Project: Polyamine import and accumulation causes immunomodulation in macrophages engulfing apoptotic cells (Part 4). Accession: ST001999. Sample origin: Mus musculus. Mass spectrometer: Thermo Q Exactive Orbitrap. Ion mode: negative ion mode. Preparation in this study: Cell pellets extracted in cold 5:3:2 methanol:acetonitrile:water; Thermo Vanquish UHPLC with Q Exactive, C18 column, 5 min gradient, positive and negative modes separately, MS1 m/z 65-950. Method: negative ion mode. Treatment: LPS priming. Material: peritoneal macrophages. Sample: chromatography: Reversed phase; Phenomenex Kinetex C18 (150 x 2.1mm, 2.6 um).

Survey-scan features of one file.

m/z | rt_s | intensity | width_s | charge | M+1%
77.013 | 204 | 3.8e4 | 40 | - | -
176.045 | 204 | 3.3e4 | 56 | - | -
176.093 | 204 | 3.1e4 | 84 | - | -
216.052 | 204 | 2.6e4 | 26 | - | -
179.020 | 204 | 2.1e4 | 24 | - | -
206.067 | 204 | 2.1e4 | 51 | - | -
150.049 | 204 | 1.8e4 | 3 | - | -
192.088 | 204 | 1.6e4 | 17 | - | -
171.041 | 204 | 1.4e4 | 4 | - | -
108.032 | 204 | 9.0e4 | 55 | - | -
212.057 | 204 | 2.8e4 | 26 | - | -
509.361 | 204 | 1.7e4 | 18 | - | -
214.084 | 204 | 1.7e4 | 6 | - | -
214.109 | 204 | 1.6e4 | 3 | - | -
97.027 | 204 | 1.6e4 | 3 | - | -
124.058 | 204 | 1.4e4 | 5 | - | -
192.077 | 204 | 1.3e4 | 10 | - | -
105.027 | 204 | 1.2e4 | 4 | - | -
81.008 | 205 | 2.6e4 | 38 | - | -
92.926 | 205 | 1.6e4 | 3 | - | -
132.032 | 205 | 1.4e4 | 4 | - | -
158.054 | 205 | 5.0e4 | 57 | - | -
238.084 | 205 | 5.0e4 | 53 | - | -
151.025 | 205 | 4.8e4 | 35 | - | -
144.043 | 205 | 4.1e4 | 2 | - | -
253.084 | 205 | 2.2e4 | 55 | - | -
282.110 | 205 | 2.0e4 | 53 | - | -
167.035 | 205 | 2.8e4 | 27 | - | -
100.022 | 205 | 2.4e4 | 42 | - | -
137.022 | 205 | 2.3e4 | 29 | - | -
193.036 | 205 | 1.7e4 | 15 | - | -
154.040 | 205 | 1.6e4 | 18 | - | -
110.011 | 205 | 1.3e4 | 3 | - | -
228.052 | 205 | 1.3e4 | 3 | - | -
173.065 | 206 | 4.4e4 | 51 | - | -
68.994 | 206 | 1.7e4 | 5 | - | -
93.021 | 206 | 1.3e4 | 3 | - | -
220.083 | 206 | 1.2e4 | 4 | - | -
201.088 | 206 | 5.9e4 | 85 | - | -
96.044 | 206 | 1.5e4 | 3 | - | -
109.058 | 206 | 1.5e4 | 7 | - | -
108.046 | 207 | 3.3e4 | 3 | - | -
153.029 | 207 | 3.2e4 | 40 | - | -
146.022 | 207 | 2.4e4 | 38 | - | -
140.001 | 207 | 1.4e4 | 2 | - | -
109.014 | 207 | 3.3e4 | 40 | - | -
167.020 | 207 | 2.8e4 | 36 | - | -
189.088 | 207 | 2.6e4 | 65 | - | -
239.068 | 207 | 1.9e4 | 43 | - | -
110.998 | 207 | 1.8e4 | 74 | - | -
208.062 | 207 | 1.7e4 | 18 | - | -
202.109 | 207 | 1.2e4 | 3 | - | -
280.095 | 208 | 1.5e4 | 6 | - | -
329.269 | 208 | 6.2e4 | 3 | - | -
613.559 | 208 | 4.2e4 | 4 | 1 | 59
379.252 | 208 | 3.4e4 | 3 | - | -
107.039 | 208 | 4.0e4 | 23 | - | -
265.095 | 208 | 1.9e4 | 14 | - | -
192.052 | 208 | 1.7e4 | 49 | - | -
136.033 | 208 | 1.6e4 | 12 | - | -
210.041 | 208 | 1.2e4 | 3 | - | -
89.994 | 209 | 1.8e4 | 33 | - | -
199.081 | 209 | 1.6e4 | 13 | - | -
214.109 | 209 | 1.5e4 | 9 | - | -
147.006 | 209 | 1.2e4 | 3 | - | -
215.068 | 209 | 3.9e4 | 64 | - | -
227.068 | 209 | 3.0e4 | 41 | - | -
133.003 | 209 | 2.9e4 | 32 | - | -
146.010 | 209 | 2.0e4 | 9 | - | -
175.098 | 209 | 1.6e4 | 3 | - | -
134.011 | 209 | 1.5e4 | 4 | - | -
277.095 | 209 | 1.3e4 | 2 | - | -
184.062 | 209 | 1.5e5 | 75 | - | -
169.051 | 209 | 7.1e4 | 56 | - | -
158.035 | 209 | 7.1e4 | 38 | - | -
128.011 | 209 | 4.4e4 | 34 | - | -
172.025 | 209 | 3.5e4 | 22 | - | -
199.062 | 209 | 3.1e4 | 36 | - | -
181.051 | 209 | 2.8e4 | 30 | - | -
133.022 | 209 | 1.9e4 | 26 | - | -
170.010 | 209 | 1.7e4 | 15 | - | -
257.115 | 209 | 1.5e4 | 6 | - | -
159.041 | 209 | 1.4e4 | 3 | - | -
253.103 | 209 | 1.4e4 | 8 | - | -
222.078 | 209 | 1.3e4 | 2 | - | -
121.003 | 210 | 1.2e5 | 38 | - | -
121.022 | 210 | 5.6e4 | 41 | - | -
116.923 | 210 | 5.3e4 | 6 | - | -
189.041 | 210 | 4.3e4 | 49 | - | -
125.899 | 210 | 2.7e4 | 7 | - | -
135.042 | 210 | 2.3e4 | 38 | - | -
253.095 | 210 | 2.0e4 | 52 | - | -
120.027 | 210 | 1.6e4 | 15 | - | -
140.938 | 210 | 1.2e4 | 3 | - | -
147.055 | 210 | 1.2e4 | 3 | - | -
211.073 | 210 | 1.0e5 | 52 | - | -
144.043 | 210 | 4.6e4 | 9 | - | -
145.038 | 210 | 3.9e4 | 38 | - | -
279.111 | 210 | 3.7e4 | 38 | - | -
212.068 | 210 | 2.5e4 | 47 | - | -
251.104 | 210 | 2.4e4 | 51 | - | -
305.126 | 210 | 1.9e4 | 51 | - | -
270.110 | 210 | 1.7e4 | 17 | - | -
235.073 | 210 | 1.6e4 | 4 | - | -
153.991 | 210 | 1.4e4 | 3 | - | -
217.072 | 210 | 1.3e4 | 2 | - | -
257.079 | 210 | 1.2e4 | 4 | - | -
148.033 | 211 | 2.1e4 | 37 | - | -
168.040 | 211 | 1.6e4 | 18 | - | -
105.027 | 211 | 1.2e4 | 3 | - | -
183.041 | 211 | 2.2e4 | 42 | - | -
67.000 | 211 | 1.8e4 | 35 | - | -
155.045 | 211 | 1.3e4 | 2 | - | -
209.057 | 211 | 2.3e4 | 40 | - | -
276.100 | 211 | 1.5e4 | 16 | - | -
240.088 | 211 | 1.3e4 | 4 | - | -
114.008 | 212 | 5.7e4 | 18 | - | -
204.052 | 212 | 2.3e4 | 43 | - | -
197.057 | 212 | 4.3e4 | 49 | - | -
159.999 | 212 | 2.7e4 | 42 | - | -
122.046 | 212 | 1.4e4 | 7 | - | -
122.023 | 212 | 1.4e4 | 3 | - | -
185.065 | 213 | 1.8e4 | 13 | - | -
267.111 | 213 | 1.4e4 | 7 | - | -
85.028 | 213 | 1.3e4 | 3 | - | -
132.038 | 213 | 1.0e5 | 48 | - | -
123.038 | 213 | 5.9e4 | 51 | - | -
227.104 | 213 | 5.0e4 | 88 | - | -
145.998 | 213 | 4.4e4 | 30 | - | -
185.057 | 213 | 4.0e4 | 49 | - | -
117.008 | 213 | 3.8e4 | 30 | - | -
166.015 | 213 | 2.6e4 | 23 | - | -
172.050 | 213 | 2.4e4 | 34 | - | -
162.053 | 213 | 2.2e4 | 51 | - | -
70.011 | 213 | 2.0e4 | 23 | - | -
176.065 | 213 | 1.5e4 | 4 | - | -
124.058 | 213 | 1.2e4 | 4 | - | -
170.035 | 213 | 1.2e4 | 7 | - | -
252.100 | 214 | 9.2e4 | 52 | - | -
133.039 | 214 | 9.0e4 | 77 | - | -
137.045 | 214 | 8.4e4 | 86 | - | -
240.100 | 214 | 4.0e4 | 48 | - | -
125.899 | 214 | 3.2e4 | 6 | - | -
147.019 | 214 | 2.2e4 | 29 | - | -
71.012 | 214 | 1.3e4 | 11 | - | -
150.041 | 214 | 1.3e4 | 1 | - | -
109.998 | 214 | 1.2e5 | 47 | - | -
136.998 | 214 | 4.3e4 | 30 | - | -
109.022 | 214 | 3.6e4 | 37 | - | -
127.000 | 214 | 2.4e4 | 6 | - | -
153.040 | 214 | 1.8e4 | 16 | - | -
160.033 | 214 | 1.6e4 | 29 | - | -
82.003 | 214 | 1.4e4 | 9 | - | -
160.014 | 214 | 5.9e4 | 27 | - | -
230.068 | 214 | 2.7e4 | 27 | - | -
178.025 | 214 | 1.7e4 | 25 | - | -
226.092 | 214 | 1.7e4 | 11 | - | -
222.078 | 215 | 1.9e4 | 5 | - | -
135.062 | 215 | 1.6e4 | 4 | - | -
509.360 | 215 | 1.4e4 | 3 | - | -
96.031 | 215 | 5.3e4 | 38 | - | -
139.014 | 215 | 3.7e4 | 43 | - | -
151.014 | 215 | 3.6e4 | 31 | - | -
198.041 | 215 | 3.5e4 | 32 | - | -
123.030 | 216 | 1.4e5 | 48 | - | -
136.014 | 216 | 1.3e5 | 43 | - | -
102.008 | 216 | 1.1e5 | 30 | - | -
104.011 | 216 | 2.5e4 | 30 | - | -
97.027 | 216 | 1.6e4 | 7 | - | -
146.046 | 216 | 1.3e5 | 59 | - | -
196.062 | 216 | 7.8e4 | 49 | - | -
148.014 | 216 | 7.7e4 | 37 | - | -
124.998 | 216 | 7.2e4 | 43 | - | -
93.019 | 216 | 5.6e4 | 44 | - | -
83.995 | 216 | 5.1e4 | 38 | - | -
161.009 | 216 | 4.8e4 | 31 | - | -
137.993 | 216 | 4.6e4 | 38 | - | -
160.025 | 216 | 2.6e4 | 29 | - | -
125.993 | 216 | 2.6e4 | 38 | - | -
99.006 | 216 | 2.5e4 | 34 | - | -
131.024 | 216 | 2.1e4 | 25 | - | -
213.052 | 216 | 2.1e4 | 46 | - | -
164.009 | 216 | 1.7e4 | 17 | - | -
185.009 | 216 | 1.5e4 | 3 | - | -
191.020 | 216 | 1.4e4 | 5 | - | -
214.036 | 216 | 1.2e4 | 3 | - | -
89.013 | 217 | 1.4e5 | 44 | - | -
79.016 | 217 | 8.8e4 | 43 | - | -
182.046 | 217 | 7.7e4 | 48 | - | -
101.982 | 217 | 7.2e4 | 43 | - | -
200.057 | 217 | 6.4e4 | 59 | - | -
177.041 | 217 | 5.5e4 | 55 | - | -
171.030 | 217 | 5.2e4 | 34 | - | -
162.041 | 217 | 4.7e4 | 48 | - | -
83.021 | 217 | 4.1e4 | 16 | - | -
168.030 | 217 | 3.5e4 | 29 | - | -
250.084 | 217 | 2.5e4 | 28 | - | -
129.019 | 217 | 2.5e4 | 29 | - | -
226.073 | 217 | 2.3e4 | 58 | - | -
201.041 | 217 | 2.0e4 | 31 | - | -
293.127 | 217 | 2.0e4 | 52 | - | -
239.068 | 217 | 2.0e4 | 7 | - | -
170.010 | 217 | 1.8e4 | 12 | - | -
171.041 | 217 | 1.6e4 | 7 | - | -
92.926 | 217 | 1.5e4 | 10 | - | -
145.022 | 217 | 1.2e4 | 3 | - | -
170.046 | 217 | 9.5e4 | 49 | - | -
103.016 | 217 | 7.0e4 | 37 | - | -
131.011 | 217 | 6.1e4 | 33 | - | -
157.014 | 217 | 5.8e4 | 31 | - | -
132.030 | 217 | 4.6e4 | 38 | - | -
85.998 | 217 | 2.6e4 | 39 | - | -
160.038 | 217 | 2.0e4 | 33 | - | -
221.121 | 217 | 1.7e4 | 20 | - | -
105.027 | 217 | 1.7e4 | 4 | - | -
242.115 | 217 | 1.4e4 | 4 | - | -
119.043 | 217 | 5.1e4 | 59 | - | -
148.025 | 217 | 2.1e4 | 28 | - | -
165.985 | 217 | 2.0e4 | 48 | - | -
157.122 | 217 | 1.2e4 | 3 | - | -
152.009 | 218 | 3.1e4 | 30 | - | -
140.024 | 218 | 2.9e4 | 36 | - | -
185.065 | 218 | 1.8e4 | 2 | - | -
154.040 | 218 | 1.6e4 | 4 | - | -
156.006 | 218 | 1.6e4 | 7 | - | -
99.990 | 218 | 9.3e4 | 38 | - | -
100.014 | 218 | 6.8e4 | 42 | - | -
188.093 | 218 | 6.7e4 | 95 | - | -
140.009 | 218 | 3.9e4 | 41 | - | -
129.032 | 218 | 3.3e4 | 27 | - | -
182.949 | 218 | 3.2e4 | 10 | - | -
264.100 | 218 | 3.2e4 | 55 | - | -
184.025 | 218 | 2.6e4 | 25 | - | -
195.066 | 218 | 2.0e4 | 11 | - | -
82.003 | 218 | 1.6e4 | 4 | - | -
95.006 | 218 | 1.4e4 | 2 | - | -
173.046 | 218 | 1.5e5 | 59 | - | -
107.011 | 218 | 1.3e5 | 43 | - | -
106.003 | 218 | 9.7e4 | 38 | - | -
162.030 | 218 | 6.7e4 | 43 | - | -
106.016 | 218 | 6.1e4 | 31 | - | -
156.030 | 218 | 6.1e4 | 37 | - | -
142.015 | 218 | 5.8e4 | 30 | - | -
144.030 | 218 | 3.8e4 | 34 | - | -
94.011 | 218 | 3.8e4 | 38 | - | -
105.008 | 218 | 3.8e4 | 35 | - | -
105.032 | 218 | 3.0e4 | 26 | - | -
142.025 | 218 | 2.5e4 | 48 | - | -
140.001 | 218 | 1.4e4 | 5 | - | -
130.049 | 218 | 1.3e4 | 7 | - | -
142.040 | 219 | 7.5e4 | 65 | - | -
149.009 | 219 | 4.2e4 | 31 | - | -
149.034 | 219 | 3.2e4 | 39 | - | -
133.027 | 219 | 2.9e4 | 31 | - | -
187.025 | 219 | 2.3e4 | 32 | - | -
173.009 | 219 | 2.1e4 | 34 | - | -
214.858 | 219 | 1.4e4 | 4 | - | -
155.035 | 219 | 1.5e5 | 40 | - | -
135.019 | 219 | 1.1e5 | 48 | - | -
163.025 | 219 | 8.3e4 | 41 | - | -
186.041 | 219 | 5.7e4 | 44 | - | -
180.040 | 219 | 5.3e4 | 47 | - | -
223.073 | 219 | 5.3e4 | 52 | - | -
130.027 | 219 | 5.2e4 | 37 | - | -
120.031 | 219 | 2.8e4 | 32 | - | -
122.011 | 219 | 2.7e4 | 37 | - | -
125.009 | 219 | 1.9e4 | 8 | - | -
197.082 | 219 | 1.6e4 | 17 | - | -
135.006 | 219 | 1.5e4 | 2 | - | -
99.007 | 219 | 1.4e4 | 3 | - | -
122.046 | 219 | 1.4e4 | 3 | - | -
133.014 | 219 | 1.5e5 | 38 | - | -
121.014 | 219 | 9.3e4 | 40 | - | -
98.011 | 219 | 8.5e4 | 43 | - | -
114.008 | 219 | 6.7e4 | 9 | - | -
82.016 | 219 | 6.3e4 | 44 | - | -
144.043 | 219 | 4.7e4 | 7 | - | -
92.013 | 219 | 2.7e4 | 40 | - | -
145.027 | 219 | 2.5e4 | 36 | - | -
201.052 | 219 | 1.8e4 | 13 | - | -
160.033 | 219 | 1.8e4 | 7 | - | -
150.030 | 220 | 1.4e5 | 59 | - | -
119.007 | 220 | 3.2e4 | 11 | - | -
118.014 | 220 | 2.9e4 | 34 | - | -
202.036 | 220 | 2.5e4 | 38 | - | -
122.023 | 220 | 1.7e4 | 4 | - | -
71.012 | 220 | 1.4e4 | 2 | - | -
115.075 | 220 | 1.4e4 | 4 | - | -
214.084 | 220 | 1.5e4 | 12 | - | -
89.994 | 221 | 1.5e4 | 5 | - | -
210.041 | 221 | 1.4e4 | 3 | - | -
106.046 | 221 | 3.3e4 | 7 | - | -
128.024 | 221 | 3.3e4 | 34 | - | -
125.017 | 221 | 2.2e4 | 22 | - | -
123.006 | 222 | 3.4e4 | 11 | - | -
169.014 | 222 | 3.3e4 | 25 | - | -
160.070 | 222 | 3.0e4 | 18 | - | -
180.030 | 222 | 1.7e4 | 10 | - | -
192.052 | 222 | 1.7e4 | 4 | - | -
135.062 | 222 | 1.6e4 | 6 | - | -
159.041 | 222 | 1.4e4 | 4 | - | -
67.029 | 222 | 1.2e5 | 77 | - | -
91.012 | 222 | 3.2e4 | 28 | - | -
217.853 | 222 | 3.0e4 | 12 | - | -
108.027 | 222 | 2.7e4 | 55 | - | -
124.026 | 222 | 2.4e4 | 38 | - | -
131.008 | 222 | 2.3e4 | 28 | - | -
208.062 | 222 | 1.7e4 | 6 | - | -
253.103 | 222 | 1.5e4 | 5 | - | -
148.038 | 222 | 1.3e4 | 4 | - | -
116.933 | 222 | 1.0e5 | 11 | - | -
166.025 | 222 | 2.7e4 | 29 | - | -
73.028 | 222 | 2.0e4 | 9 | - | -
154.040 | 222 | 1.8e4 | 5 | - | -
96.019 | 223 | 4.3e4 | 44 | - | -
305.126 | 223 | 1.9e4 | 3 | - | -
249.089 | 223 | 1.6e4 | 2 | - | -
115.013 | 223 | 1.3e5 | 51 | - | -
218.067 | 223 | 2.6e4 | 63 | - | -
140.938 | 223 | 2.4e4 | 12 | - | -
226.092 | 223 | 1.7e4 | 4 | - | -
132.032 | 223 | 1.5e4 | 6 | - | -
201.956 | 223 | 1.4e4 | 2 | - | -
176.065 | 223 | 1.2e4 | 2 | - | -
228.100 | 224 | 5.1e4 | 48 | - | -
244.083 | 224 | 1.8e4 | 3 | - | -
176.057 | 224 | 5.6e4 | 63 | - | -
239.104 | 224 | 4.6e4 | 75 | - | -
84.020 | 224 | 4.0e4 | 61 | - | -
231.099 | 224 | 1.9e4 | 57 | - | -
96.044 | 224 | 1.8e4 | 15 | - | -
192.088 | 224 | 1.6e4 | 3 | - | -
190.072 | 224 | 9.3e4 | 8 | - | -
174.077 | 224 | 9.2e4 | 89 | - | -
205.072 | 224 | 9.1e4 | 72 | - | -
200.093 | 224 | 8.3e4 | 89 | - | -
187.061 | 224 | 7.4e4 | 84 | - | -
94.040 | 224 | 7.4e4 | 95 | - | -
162.077 | 224 | 6.8e4 | 91 | - | -
84.019 | 224 | 6.8e4 | 3 | - | -
131.043 | 224 | 6.7e4 | 58 | - | -
164.056 | 224 | 4.0e4 | 87 | - | -
178.072 | 224 | 3.4e4 | 2 | - | -
203.056 | 224 | 2.9e4 | 5 | - | -
224.093 | 224 | 2.5e4 | 48 | - | -
206.067 | 224 | 2.4e4 | 16 | - | -
167.056 | 224 | 2.3e4 | 2 | - | -
214.109 | 224 | 2.1e4 | 6 | - | -
168.040 | 224 | 1.7e4 | 6 | - | -
257.115 | 224 | 1.5e4 | 4 | - | -
96.055 | 225 | 1.4e5 | 22 | - | -
198.077 | 225 | 1.3e5 | 84 | - | -
161.082 | 225 | 1.2e5 | 77 | - | -
165.077 | 225 | 1.2e5 | 3 | - | -
177.077 | 225 | 1.1e5 | 6 | - | -
189.077 | 225 | 1.1e5 | 3 | - | -
162.066 | 225 | 1.1e5 | 5 | - | -
164.045 | 225 | 1.0e5 | 68 | - | -
98.034 | 225 | 8.6e4 | 53 | - | -
202.072 | 225 | 8.5e4 | 84 | - | -
160.050 | 225 | 7.4e4 | 79 | - | -
166.061 | 225 | 5.9e4 | 3 | - | -
212.093 | 225 | 5.6e4 | 77 | - | -
210.078 | 225 | 5.6e4 | 75 | - | -
156.055 | 225 | 5.3e4 | 74 | - | -
216.088 | 225 | 5.1e4 | 10 | - | -
179.056 | 225 | 4.9e4 | 84 | - | -
204.088 | 225 | 4.8e4 | 34 | - | -
243.099 | 225 | 3.9e4 | 76 | - | -
191.093 | 225 | 3.9e4 | 5 | - | -
155.864 | 225 | 3.8e4 | 2 | - | -
193.072 | 225 | 3.8e4 | 30 | - | -
201.077 | 225 | 3.5e4 | 4 | - | -
108.046 | 225 | 3.5e4 | 1 | - | -
153.867 | 225 | 3.2e4 | 4 | - | -
174.066 | 225 | 2.9e4 | 27 | - | -
141.922 | 225 | 2.7e4 | 16 | - | -
230.104 | 225 | 2.3e4 | 75 | - | -
139.061 | 225 | 2.1e4 | 4 | - | -
218.104 | 225 | 2.1e4 | 17 | - | -
190.061 | 225 | 2.0e4 | 3 | - | -
135.893 | 225 | 1.1e5 | 2 | - | -
830.591 | 225 | 8.6e4 | 2 | 1 | 50
81.044 | 225 | 7.2e4 | 25 | - | -
185.082 | 225 | 7.0e4 | 4 | - | -
165.018 | 225 | 6.7e4 | 3 | - | -
112.050 | 225 | 5.3e4 | 3 | - | -
158.071 | 225 | 5.1e4 | 3 | - | -
519.390 | 225 | 4.9e4 | 2 | - | -
164.082 | 225 | 4.3e4 | 21 | - | -
205.965 | 225 | 3.4e4 | 11 | - | -
228.088 | 225 | 3.3e4 | 22 | - | -
256.846 | 225 | 3.0e4 | 2 | - | -
155.045 | 225 | 2.4e4 | 2 | - | -
176.883 | 225 | 2.3e4 | 1 | - | -
129.044 | 225 | 2.3e4 | 34 | - | -
152.082 | 225 | 1.9e4 | 6 | - | -
788.544 | 225 | 9.4e4 | 4 | 1 | 48
540.330 | 225 | 8.3e4 | 1 | - | -
285.083 | 225 | 7.6e4 | 2 | - | -
